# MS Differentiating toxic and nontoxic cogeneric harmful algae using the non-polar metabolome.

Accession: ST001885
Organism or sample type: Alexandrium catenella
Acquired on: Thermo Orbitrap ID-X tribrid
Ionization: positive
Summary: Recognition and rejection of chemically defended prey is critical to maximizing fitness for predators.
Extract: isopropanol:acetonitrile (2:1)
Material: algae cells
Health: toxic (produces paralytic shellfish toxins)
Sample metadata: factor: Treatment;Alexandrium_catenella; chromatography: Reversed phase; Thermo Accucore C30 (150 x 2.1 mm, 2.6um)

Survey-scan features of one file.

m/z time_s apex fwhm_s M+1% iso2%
840.562 198 2.7e6 4 54 -
1930.420 198 1.4e6 3 149 -
778.714 198 1.0e6 5 - -
193.268 198 5.0e5 4 - -
1425.006 198 3.1e6 4 75 39
173.448 198 2.6e6 7 - -
674.520 198 1.8e6 4 50 -
766.504 198 1.2e6 4 - -
716.567 199 1.3e6 4 - -
779.729 199 6.5e5 5 - -
767.493 199 5.7e5 5 - -
805.557 199 4.8e5 5 - -
808.524 199 4.5e6 4 44 -
1566.119 199 2.6e6 5 131 69
858.540 199 1.6e6 4 69 -
1444.105 199 7.5e5 3 - -
1850.505 199 6.5e5 6 - -
651.494 199 5.2e5 3 - -
173.449 200 1.5e6 5 - -
740.546 200 9.1e5 2 - -
640.515 200 8.1e5 4 27 -
642.473 200 5.3e5 2 - -
602.499 201 3.2e6 4 38 -
816.598 201 1.5e6 3 71 -
740.531 201 9.1e5 3 47 -
862.542 201 8.1e5 2 - -
736.512 201 6.3e5 3 - -
928.599 202 1.9e6 4 40 -
638.463 202 8.5e5 3 52 -
830.614 202 5.7e5 4 66 -
712.572 202 5.5e5 8 - -
813.607 202 5.4e5 6 - -
903.667 202 3.8e6 3 45 14
824.646 202 5.2e5 4 55 -
865.578 203 1.4e6 4 55 -
405.213 203 9.0e5 12 - -
536.588 203 6.7e5 7 - -
799.591 203 2.4e6 4 - -
778.538 203 5.3e5 4 57 -
959.570 203 4.9e5 6 50 -
954.615 204 2.4e6 4 56 17
562.504 204 1.6e6 3 30 -
787.692 204 1.1e6 7 57 -
811.497 204 1.0e6 5 60 -
746.533 204 9.4e5 4 56 34
754.583 204 7.2e5 4 47 -
442.473 204 3.2e6 5 31 6
441.453 204 2.2e6 5 32 -
880.928 204 1.7e6 3 63 18
539.428 204 7.1e5 3 43 -
604.551 204 5.2e5 4 55 -
815.805 205 4.0e6 4 51 12
419.397 205 3.8e6 5 29 -
1212.213 205 1.8e6 3 83 32
470.504 205 1.7e6 5 49 -
894.944 205 5.5e5 3 51 -
835.641 205 5.6e5 3 45 -
748.572 206 2.4e6 6 50 15
859.539 206 1.3e6 4 47 -
1256.736 206 1.0e6 4 72 23
762.565 206 7.3e5 4 - -
763.568 206 6.0e5 3 - -
641.546 206 5.9e5 5 23 -
455.468 206 4.8e5 6 33 -
670.504 207 8.4e5 4 58 12
871.533 208 1.2e6 3 71 -
780.620 208 7.1e5 4 55 20
814.619 208 7.0e5 4 - -
956.638 208 1.7e6 3 55 21
642.473 208 9.2e5 4 34 -
436.342 208 8.1e5 7 19 -
800.567 208 7.6e5 4 115 -
626.536 208 6.2e5 6 44 -
824.604 209 2.9e6 3 52 13
938.672 209 2.0e6 6 60 -
780.599 209 1.9e6 3 46 16
760.573 209 1.0e6 3 47 -
894.609 209 8.0e5 3 63 -
844.630 209 5.3e5 3 54 -
832.557 209 4.7e5 6 - -
605.478 209 4.7e5 5 49 -
724.573 209 3.5e6 4 44 13
789.479 209 2.1e6 6 42 12
626.478 209 1.3e6 4 53 9
943.662 209 7.6e5 3 45 -
598.504 209 5.7e5 4 25 -
1637.589 209 5.0e5 2 - -
856.630 209 4.8e5 4 50 -
686.557 209 4.7e5 3 37 -
1585.068 210 2.5e6 4 108 47
678.509 210 2.0e6 4 51 13
812.556 210 1.7e6 4 42 -
391.284 210 1.7e6 10 - -
775.582 210 1.0e6 5 18 -
624.462 210 9.1e5 4 38 -
690.531 210 8.5e5 4 - -
447.347 210 5.5e5 4 39 -
1685.600 210 4.8e5 4 69 -
787.523 210 2.0e6 5 17 -
1551.014 210 1.8e6 4 85 47
1685.099 210 1.5e6 4 116 55
1568.041 210 1.2e6 4 86 39
1585.569 210 9.6e5 3 287 -
1668.072 210 7.1e5 4 105 52
1635.083 210 5.0e5 3 198 -
854.602 210 4.9e5 4 56 -
698.557 211 2.0e6 4 38 13
794.578 211 1.3e6 3 55 -
371.316 211 6.8e5 13 - -
1651.045 211 6.2e5 4 103 72
788.526 211 5.6e5 6 - -
952.687 211 1.4e6 6 63 -
1210.813 211 6.3e5 3 68 -
710.557 212 1.8e6 3 36 -
828.656 212 9.6e5 3 57 -
889.511 212 5.8e5 6 - -
716.546 212 5.7e5 4 47 -
983.574 212 5.2e5 3 66 -
894.667 212 5.2e5 3 69 -
858.645 212 4.7e5 4 64 -
930.615 213 1.3e6 5 56 -
874.619 213 1.1e6 4 59 -
831.097 213 5.3e5 3 - -
768.546 213 6.6e5 4 - -
173.448 214 1.9e6 6 - -
770.593 214 9.0e5 5 - -
736.594 214 5.9e5 4 - -
656.521 215 2.2e6 4 41 -
793.558 215 1.6e6 5 67 -
1674.236 215 1.4e6 3 135 -
842.578 215 1.1e6 3 - -
762.529 215 8.6e5 4 - -
203.780 215 6.4e5 4 - -
639.494 215 3.4e6 4 36 -
1099.639 215 2.0e6 4 38 -
821.270 215 1.7e6 3 - -
808.050 215 1.4e6 3 - -
822.285 215 8.5e5 4 - -
809.039 215 8.1e5 4 - -
173.449 216 2.6e6 3 - -
956.631 216 1.7e6 3 47 -
1850.520 216 8.7e5 5 - -
771.597 216 6.3e5 4 - -
203.781 216 5.5e5 4 - -
1672.354 216 5.1e5 4 - -
490.447 216 3.0e6 3 39 -
867.594 216 1.9e6 4 39 -
812.604 216 1.4e6 8 82 -
623.503 216 1.2e6 3 38 -
883.533 217 1.5e6 4 45 -
626.478 217 1.1e6 4 - -
770.578 217 7.0e5 5 47 -
553.390 218 1.2e6 4 38 -
905.515 218 1.0e6 3 63 -
748.549 218 9.7e5 4 35 -
1168.775 218 8.4e5 3 - -
1635.092 218 6.8e5 2 - -
352.357 218 5.6e5 4 - -
531.408 219 4.4e6 4 33 -
576.466 219 2.4e6 4 - -
747.502 219 2.3e6 4 40 -
632.528 219 1.2e6 4 35 -
1037.621 219 6.5e5 3 - -
774.549 219 3.1e6 4 56 16
1256.897 219 2.2e6 4 88 -
698.499 219 1.5e6 3 44 14
1495.084 219 1.5e6 3 101 -
618.512 219 1.4e6 3 42 -
966.682 220 2.6e6 4 56 21
726.531 220 1.0e6 4 55 -
886.571 220 7.5e5 4 40 -
786.624 220 4.3e6 4 57 17
657.449 220 1.5e6 4 50 -
1232.736 220 1.5e6 6 63 22
680.525 220 1.2e6 4 47 -
892.594 220 5.9e5 4 53 28
423.431 220 5.5e5 10 - -
768.578 221 7.0e5 4 71 -
624.462 221 5.1e5 4 41 -
740.604 221 2.5e6 4 45 12
726.588 221 1.9e6 3 36 12
405.213 221 9.3e5 9 - -
692.567 221 7.9e5 4 37 -
411.431 221 7.3e5 4 21 -
1066.813 222 1.3e6 3 62 30
1015.600 222 6.7e5 4 77 37
865.638 222 6.0e5 4 51 -
681.449 222 5.1e6 4 44 10
936.692 222 7.2e5 9 71 22
703.505 222 6.0e5 5 67 -
640.588 222 5.2e5 3 40 -
704.525 223 5.0e6 4 52 15
821.589 223 1.2e6 6 - -
1144.699 224 2.4e6 5 67 27
436.342 224 1.3e6 8 28 -
810.540 224 9.8e5 5 46 37
478.389 224 8.3e5 8 30 -
416.373 224 4.9e5 9 37 -
1149.654 224 5.6e5 5 71 24
391.284 225 1.5e6 11 29 -
771.502 225 6.6e5 4 48 -
798.588 226 1.6e6 6 63 -
717.526 226 1.4e6 4 41 9
766.547 226 1.2e6 6 45 -
866.651 226 9.1e5 3 60 15
631.502 226 7.2e5 2 35 -
820.593 226 6.9e5 3 - -
924.692 226 6.8e5 4 75 -
624.462 226 5.9e5 3 49 -
670.537 226 4.4e6 5 42 -
792.563 226 3.2e6 7 58 -
797.518 226 1.8e6 3 51 15
675.492 226 1.3e6 4 - -
858.645 226 1.1e6 8 63 17
609.520 226 6.7e5 3 29 -
636.520 226 6.5e5 3 36 -
960.662 226 6.1e5 3 64 -
1044.668 226 5.4e5 4 76 -
698.568 226 5.3e5 3 34 -
842.651 227 1.1e6 4 - -
956.638 227 5.7e5 3 77 -
942.703 227 4.9e5 3 60 -
902.614 227 4.8e5 3 - -
628.494 227 2.0e6 3 46 -
712.573 227 5.7e5 2 - -
766.620 228 6.5e5 3 - -
881.610 229 1.3e6 5 49 -
1070.683 229 1.2e6 4 62 -
564.619 229 5.8e5 3 - -
809.588 230 4.1e6 6 52 -
794.203 230 1.7e6 5 - -
807.083 230 1.5e6 5 - -
576.462 230 1.1e6 4 - -
693.534 230 9.1e5 5 - -
795.191 230 8.2e5 5 - -
808.098 230 8.2e5 6 - -
200.276 230 5.5e5 6 - -
173.449 231 2.3e6 6 - -
1611.692 231 1.2e6 5 124 -
1850.533 231 5.0e5 5 - -
173.448 231 2.3e6 5 - -
1850.514 231 6.3e5 4 - -
1625.191 231 6.2e5 6 - -
811.594 231 6.1e5 4 - -
200.277 231 5.7e5 5 - -
738.528 232 2.1e6 5 41 -
795.574 232 1.5e6 7 47 -
692.531 232 1.4e6 6 - -
922.677 232 1.0e6 9 - -
1500.168 232 9.9e5 3 115 -
865.570 232 8.8e5 6 - -
1622.181 232 2.4e6 6 125 61
747.517 232 1.0e6 2 - -
575.503 232 9.3e5 3 - -
698.499 233 4.1e6 5 53 -
396.420 233 2.8e6 5 30 -
652.478 233 6.1e5 3 - -
928.636 233 3.5e6 4 54 17
1481.068 233 2.1e6 3 129 77
446.420 233 1.4e6 3 - -
429.394 233 7.0e5 3 - -
678.509 234 3.9e6 4 61 -
728.567 234 1.2e6 4 51 -
782.593 234 7.1e5 4 63 -
726.530 235 1.7e6 4 36 16
768.578 235 1.6e6 4 - -
573.488 235 1.6e6 4 34 -
745.502 235 1.0e6 3 40 -
768.487 235 5.4e5 4 - -
718.547 235 5.2e5 2 - -
848.601 235 4.6e5 3 - -
726.588 235 2.3e6 4 57 20
767.484 235 6.6e5 4 - -
814.583 236 1.4e6 5 120 -
706.541 236 5.7e5 3 64 -
552.462 236 9.2e5 4 - -
768.562 236 7.1e5 5 - -
858.645 236 5.3e5 3 41 -
816.635 237 1.8e6 4 61 14
1096.699 237 6.0e5 4 62 -
712.572 237 2.1e6 4 46 9
987.601 237 1.6e6 4 60 24
675.492 237 1.0e6 5 42 -
653.510 237 6.2e5 4 - -
952.666 238 3.3e6 4 59 21
839.528 238 2.0e6 4 50 16
698.568 238 1.3e6 4 42 -
516.462 238 3.7e6 4 32 6
806.569 238 3.6e6 5 52 15
488.431 238 1.8e6 3 29 -
471.404 238 1.7e6 3 35 -
493.386 238 6.9e5 4 27 -
862.604 238 6.7e5 4 54 -
558.509 238 6.5e5 4 36 -
623.536 238 6.0e5 4 31 -
832.585 239 3.9e6 4 52 13
752.567 239 2.3e6 5 43 12
798.646 239 1.2e6 4 57 -
728.604 239 9.9e5 4 62 12
528.573 239 8.6e5 2 - -
895.844 239 7.4e5 3 59 26
822.609 239 6.3e5 4 42 -
920.561 239 5.6e5 9 - -
799.534 240 2.0e6 5 46 17
816.727 240 7.1e5 6 25 -
734.542 240 6.6e5 5 59 -
470.504 240 4.1e6 6 28 5
469.484 240 1.9e6 5 30 -
562.504 240 6.8e5 4 42 -
540.583 240 5.3e5 4 36 -
447.428 241 2.3e6 5 31 5
1365.966 241 1.6e6 4 121 65
498.536 241 1.6e6 4 38 -
936.991 241 1.5e6 3 69 23
871.868 241 1.5e6 4 56 16
919.558 241 9.7e5 6 - -
522.597 241 9.2e5 4 48 -
941.527 241 5.1e6 4 68 15
860.588 241 2.1e6 4 63 -
882.615 241 1.2e6 4 46 -
815.724 241 1.2e6 7 - -
786.588 241 7.5e5 6 46 -
654.509 241 6.0e5 4 37 -
625.551 241 5.9e5 6 47 -
1453.072 241 5.8e5 3 94 61
744.562 242 1.4e6 5 53 12
1028.632 242 6.2e5 5 63 15
754.583 242 1.4e6 4 51 13
578.478 242 1.1e6 4 38 -
628.494 242 7.1e5 6 50 -
583.433 242 5.4e5 4 29 -
809.589 243 2.6e6 5 47 17
822.586 243 6.3e5 6 - -
749.518 243 5.8e5 4 58 -
908.631 243 1.3e6 4 48 12
760.557 244 1.3e6 6 41 14
852.635 244 9.4e5 5 62 20
878.566 245 5.0e5 5 54 -
1194.818 245 1.2e6 4 80 30
944.718 245 8.4e5 4 58 20
1222.849 245 5.3e5 4 121 53
752.604 246 2.5e6 4 54 13
588.499 246 3.3e6 4 39 8
817.511 246 1.3e6 5 55 12
654.567 246 8.6e5 6 35 8
610.481 246 6.8e5 4 41 -
694.496 246 6.2e5 4 53 -
839.493 246 5.4e5 5 54 -
448.451 246 5.4e5 4 25 -
840.586 246 5.1e5 3 44 22
570.488 247 1.6e6 4 35 6
655.526 247 6.0e5 6 43 -
904.581 247 4.9e5 5 60 22
1128.807 247 4.8e5 4 78 -
672.552 247 4.7e5 4 38 -
451.462 247 9.5e5 4 29 -
708.512 247 5.5e5 5 54 12
538.567 247 5.2e5 4 34 -
786.573 247 5.2e5 6 50 -
579.510 248 6.9e5 5 52 -
405.213 248 6.4e5 49 - -
624.567 248 5.1e5 5 39 -
731.536 248 4.7e5 4 48 -
732.556 248 3.5e6 4 50 14
709.480 248 2.4e6 5 53 12
799.533 248 1.0e6 4 37 -
1074.818 248 6.9e5 5 65 33
1130.820 248 5.8e5 4 81 31
780.562 249 3.4e6 4 49 14
794.578 249 2.8e6 4 - -
566.478 249 1.7e6 6 47 -
838.571 249 2.0e6 5 49 -
667.526 250 1.3e6 5 40 10
778.547 250 1.0e6 4 46 -
689.508 251 3.7e6 6 45 8
712.584 251 2.9e6 6 42 -
800.529 251 1.9e6 4 54 8
684.552 251 9.9e5 5 45 -
864.586 251 9.2e5 4 45 26
891.563 251 8.9e5 4 61 18
936.621 251 5.4e5 4 67 23
790.538 251 1.3e6 4 53 15
958.677 252 1.8e6 4 66 25
930.645 252 1.7e6 4 57 24
1014.739 252 1.1e6 4 80 34
425.447 252 3.3e6 5 33 5
512.551 252 1.6e6 4 34 7
820.594 252 1.0e6 4 53 -
1756.265 252 7.0e5 3 50 -
1000.724 253 1.5e6 4 73 29
526.567 253 1.1e6 4 30 -
935.601 253 5.8e5 4 68 13
748.572 253 5.6e5 3 59 -
764.544 253 1.8e6 4 37 10
788.565 253 1.5e6 4 49 12
934.646 253 7.7e5 4 52 20
802.619 256 1.5e6 4 51 18
714.588 256 8.5e5 6 50 17
784.630 256 1.3e6 4 45 18
609.449 256 1.1e6 4 40 8
